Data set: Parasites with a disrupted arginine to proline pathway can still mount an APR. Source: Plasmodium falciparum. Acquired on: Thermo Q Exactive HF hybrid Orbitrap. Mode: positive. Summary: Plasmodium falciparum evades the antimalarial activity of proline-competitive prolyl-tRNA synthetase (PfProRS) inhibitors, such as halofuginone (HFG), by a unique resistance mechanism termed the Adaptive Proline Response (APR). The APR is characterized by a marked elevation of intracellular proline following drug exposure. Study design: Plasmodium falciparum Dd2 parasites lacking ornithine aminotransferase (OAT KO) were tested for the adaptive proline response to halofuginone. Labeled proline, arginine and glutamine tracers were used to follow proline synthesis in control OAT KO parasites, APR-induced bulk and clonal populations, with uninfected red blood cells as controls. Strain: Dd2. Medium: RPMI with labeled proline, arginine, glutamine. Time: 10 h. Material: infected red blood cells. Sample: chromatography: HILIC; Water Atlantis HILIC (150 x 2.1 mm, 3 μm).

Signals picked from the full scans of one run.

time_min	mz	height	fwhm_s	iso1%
5.22	124.087	7.0e6	4	-
5.25	603.534	9.7e6	3	44
5.25	601.518	5.0e6	3	44
5.27	577.518	1.2e7	3	42
5.27	605.550	5.4e6	4	46
5.27	575.502	4.2e6	3	38
5.30	214.089	2.0e7	3	-
5.30	124.087	4.2e6	3	-
5.32	124.087	4.4e6	2	-
5.35	124.087	4.0e6	1	-
5.35	198.185	3.9e6	6	-
5.39	124.087	3.9e6	5	-
5.41	198.185	4.4e6	4	14
5.44	198.185	4.4e6	3	-
5.48	214.089	2.6e7	12	-
5.49	198.185	4.5e6	3	13
5.57	214.089	2.5e7	4	-
5.57	152.056	2.0e7	2	-
5.57	752.556	6.4e6	4	46
5.58	198.185	4.7e6	3	14
5.61	768.551	5.2e6	4	47
5.61	152.056	2.8e7	2	-
5.62	214.089	2.6e7	4	-
5.63	766.535	4.7e6	5	47
5.64	740.521	8.1e6	3	46
5.65	198.185	4.4e6	3	-
5.67	214.089	2.4e7	4	-
5.67	744.552	7.0e6	3	46
5.67	742.537	4.7e6	3	45
5.67	746.568	4.5e6	3	45
5.71	718.536	1.7e7	4	42
5.72	716.520	8.9e6	4	43
5.72	198.185	4.3e6	4	-
5.73	214.089	2.6e7	2	-
5.78	198.185	4.8e6	4	14
5.79	332.330	1.2e7	3	26
5.84	304.299	2.0e7	3	23
5.88	348.325	1.2e7	10	26
5.88	198.185	4.8e6	6	14
5.91	288.289	9.8e6	4	18
5.91	198.185	5.0e6	6	-
6.00	186.221	5.0e7	2	-
6.00	198.185	5.1e6	2	-
6.02	186.221	5.2e7	6	13
6.04	320.294	2.6e7	10	24
6.04	316.320	4.3e6	5	20
6.07	214.089	2.7e7	28	-
6.11	288.289	1.7e7	5	18
6.11	530.287	5.2e6	3	29
6.14	198.185	5.1e6	11	-
6.21	198.185	5.1e6	3	-
6.21	130.159	4.6e6	4	10
6.25	186.221	1.8e7	4	-
6.25	198.185	5.1e6	3	-
6.29	214.089	2.2e7	7	-
6.30	198.185	4.8e6	1	-
6.31	186.221	1.7e7	2	-
6.31	198.185	4.9e6	2	-
6.38	186.221	1.5e7	21	-
6.40	198.185	5.0e6	9	13
6.47	214.089	2.4e7	25	-
6.54	196.169	3.7e6	11	-
6.55	198.185	4.9e6	9	14
6.57	195.036	5.7e6	9	7
6.62	124.087	4.1e6	4	-
6.65	124.087	3.7e6	3	-
6.66	198.185	4.5e6	2	-
6.70	186.221	8.1e6	2	-
6.70	782.567	1.3e7	5	50
6.72	780.552	3.8e6	3	48
6.73	788.613	5.3e7	3	47
6.73	786.598	4.2e7	3	48
6.73	784.583	1.8e7	3	47
6.75	774.598	8.2e6	4	45
6.77	214.089	1.3e7	1	-
6.77	84.508	5.8e6	1	-
6.78	760.582	2.0e8	4	45
6.78	84.508	5.6e6	4	-
6.78	84.508	3.8e6	3	-
6.78	758.567	5.5e7	4	47
6.78	756.551	7.3e6	5	50
6.79	214.089	1.8e7	1	-
6.81	746.568	1.1e7	4	45
6.81	763.602	5.1e6	4	-
6.81	732.552	3.5e7	3	45
6.81	730.537	4.4e6	3	41
6.81	748.584	4.1e6	3	49
6.83	734.567	5.7e7	3	45
6.83	186.221	7.1e6	2	12
6.84	720.552	5.8e6	3	40
6.85	706.536	7.5e6	3	40
6.88	186.221	7.7e6	7	13
6.89	174.136	4.0e6	1	-
6.89	174.136	7.2e6	1	-
6.89	198.185	4.3e6	7	14
6.91	138.128	4.6e6	2	-
6.91	128.131	6.4e6	1	-
6.92	198.185	4.3e6	2	-
6.93	174.136	4.1e7	4	9
6.93	173.130	4.0e6	4	9
6.94	128.131	8.3e6	3	9
6.94	198.185	4.2e6	2	-
6.95	214.089	2.3e7	9	-
6.96	138.128	8.1e6	2	11
6.96	186.221	7.5e6	3	0
6.98	138.128	7.7e6	2	-
7.00	214.089	1.9e7	2	-
7.03	186.221	7.3e6	5	-
7.03	198.185	4.0e6	3	13
7.06	622.442	7.1e6	4	34
7.07	214.089	1.9e7	4	-
7.09	186.221	6.6e6	4	-
7.09	198.185	4.1e6	7	-
7.12	214.089	2.0e7	6	-
7.17	186.221	6.5e6	2	-
7.20	198.185	4.0e6	2	-
7.22	74.096	4.0e6	1	5
7.22	186.221	7.0e6	3	13
7.23	74.096	4.3e6	5	5
7.24	214.089	2.1e7	3	-
7.25	650.438	4.6e6	5	37
7.27	186.221	6.7e6	3	-
7.28	214.089	2.0e7	3	-
7.31	198.185	4.0e6	7	13
7.31	214.089	2.1e7	6	-
7.34	703.573	1.4e7	4	45
7.36	186.221	6.7e6	8	0
7.38	226.951	8.9e6	1	8
7.39	90.976	1.2e7	1	0
7.39	725.555	3.7e6	6	44
7.40	214.089	1.7e7	2	0
7.41	90.976	3.8e7	1	-
7.41	226.951	1.9e8	1	4
7.44	90.976	1.0e8	1	-
7.44	498.900	4.2e7	8	-
7.44	431.916	4.9e6	8	-
7.45	566.887	2.9e7	8	10
7.45	702.861	1.8e7	7	-
7.45	770.848	1.4e7	7	-
7.45	214.089	5.9e6	3	-
7.45	634.874	2.1e7	8	11
7.45	736.855	4.4e6	7	13
7.45	226.951	4.0e8	8	3
7.45	90.976	1.2e8	2	-
7.45	158.964	9.2e7	3	2
7.45	430.913	7.4e7	8	-
7.45	362.925	6.8e7	8	-
7.45	294.938	2.5e7	8	5
7.47	90.976	1.2e8	2	1
7.47	158.964	9.1e7	5	-
7.47	228.955	5.3e6	4	-
7.47	363.929	4.2e6	8	-
7.48	236.071	4.2e6	8	-
7.49	228.955	4.0e6	1	-
7.49	227.954	1.3e7	4	-
7.51	90.976	9.8e7	3	-
7.51	228.955	3.8e6	4	4
7.56	90.976	5.5e7	1	0
7.57	90.976	5.7e7	2	0
7.58	90.976	4.6e7	2	-
7.58	186.221	6.9e6	4	-
7.61	90.976	3.7e7	2	-
7.62	142.948	2.1e7	1	-
7.63	232.917	1.3e7	1	-
7.63	126.136	8.0e6	2	-
7.63	254.899	7.2e6	1	1
7.63	322.886	7.2e6	9	-
7.63	170.100	6.3e6	4	-
7.63	262.906	4.2e6	1	-
7.65	164.930	4.6e7	9	-
7.65	142.948	4.3e7	1	-
7.65	232.917	1.6e7	5	1
7.65	254.899	7.7e6	8	-
7.65	300.904	7.2e6	9	3
7.65	222.149	6.9e6	3	14
7.65	374.857	4.4e6	8	-
7.65	352.875	3.7e6	8	2
7.65	126.136	5.7e6	2	-
7.66	142.948	4.2e7	2	0
7.67	142.948	4.4e7	2	0
7.67	262.906	1.3e7	5	-
7.67	284.888	8.6e6	8	-
7.67	382.865	4.6e6	6	-
7.69	90.977	1.3e7	1	-
7.69	90.976	1.4e7	1	-
7.70	142.948	3.8e7	1	-
7.70	90.977	1.3e7	2	-
7.73	90.976	1.5e7	4	-
7.76	198.185	3.8e6	1	14
7.77	90.977	1.1e7	2	-
7.78	180.904	3.7e6	1	-
7.78	198.185	3.7e6	1	-
7.79	142.948	1.7e7	3	-
7.81	122.925	8.3e6	2	-
7.81	242.925	9.4e6	5	4
7.81	180.904	9.2e6	6	-
7.81	196.878	4.3e6	1	-
7.81	153.077	4.0e6	2	-
7.82	158.922	3.9e6	3	-
7.84	122.925	9.9e6	3	1
